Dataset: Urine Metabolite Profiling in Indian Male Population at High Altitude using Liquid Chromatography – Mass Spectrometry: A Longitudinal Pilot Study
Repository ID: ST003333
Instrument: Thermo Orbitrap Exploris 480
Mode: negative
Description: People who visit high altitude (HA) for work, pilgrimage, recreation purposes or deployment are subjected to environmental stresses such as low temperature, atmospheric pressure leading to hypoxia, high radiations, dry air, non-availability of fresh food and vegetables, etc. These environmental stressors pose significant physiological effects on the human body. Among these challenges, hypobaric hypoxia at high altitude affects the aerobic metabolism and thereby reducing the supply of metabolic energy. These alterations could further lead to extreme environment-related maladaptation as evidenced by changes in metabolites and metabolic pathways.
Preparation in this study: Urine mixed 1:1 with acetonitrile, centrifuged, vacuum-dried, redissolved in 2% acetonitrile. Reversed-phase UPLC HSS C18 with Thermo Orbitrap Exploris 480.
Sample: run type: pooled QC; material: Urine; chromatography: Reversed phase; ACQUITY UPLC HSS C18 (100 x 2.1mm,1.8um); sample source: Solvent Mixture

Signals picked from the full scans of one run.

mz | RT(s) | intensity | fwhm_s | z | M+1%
895.467 | 455 | 5.0e6 | 4 | - | -
103.501 | 455 | 5.0e6 | 4 | - | -
789.316 | 455 | 4.3e6 | 5 | - | -
799.445 | 455 | 3.7e6 | 5 | - | -
897.445 | 455 | 3.5e6 | 7 | 1 | 56
823.446 | 455 | 3.4e6 | 5 | - | -
953.508 | 455 | 3.3e6 | 6 | - | -
368.152 | 455 | 3.3e6 | 5 | - | -
103.613 | 455 | 2.5e6 | 4 | - | -
315.090 | 455 | 2.2e6 | 6 | - | -
395.115 | 455 | 2.1e6 | 38 | - | -
855.435 | 456 | 7.4e6 | 4 | - | -
394.168 | 456 | 6.7e6 | 6 | 1 | 23
715.316 | 456 | 5.8e6 | 6 | - | -
673.215 | 456 | 4.9e6 | 5 | - | -
267.159 | 456 | 4.9e6 | 5 | - | -
811.445 | 456 | 4.5e6 | 6 | 1 | 65
375.147 | 456 | 4.1e6 | 9 | - | -
783.378 | 456 | 3.7e6 | 9 | - | -
295.117 | 456 | 3.6e6 | 7 | - | -
400.178 | 456 | 3.3e6 | 4 | - | -
358.168 | 456 | 3.3e6 | 5 | - | -
599.215 | 456 | 2.2e6 | 5 | - | -
421.058 | 456 | 2.2e6 | 8 | - | -
149.097 | 456 | 2.1e6 | 9 | - | -
405.131 | 456 | 2.1e6 | 5 | - | -
158.082 | 456 | 1.8e6 | 150 | - | -
625.231 | 456 | 1.8e6 | 4 | - | -
251.037 | 457 | 5.9e6 | 8 | - | -
353.195 | 457 | 5.6e6 | 13 | - | -
367.157 | 457 | 4.7e6 | 6 | - | -
739.316 | 457 | 4.1e6 | 5 | - | -
715.352 | 457 | 2.8e6 | 4 | - | -
449.237 | 457 | 2.7e6 | 7 | - | -
879.435 | 457 | 2.5e6 | 5 | - | -
607.347 | 458 | 8.4e6 | 7 | 1 | 39
350.069 | 458 | 7.3e6 | 7 | - | -
417.248 | 458 | 5.2e6 | 6 | - | -
621.326 | 458 | 5.0e6 | 4 | - | -
339.143 | 458 | 4.6e6 | 4 | - | -
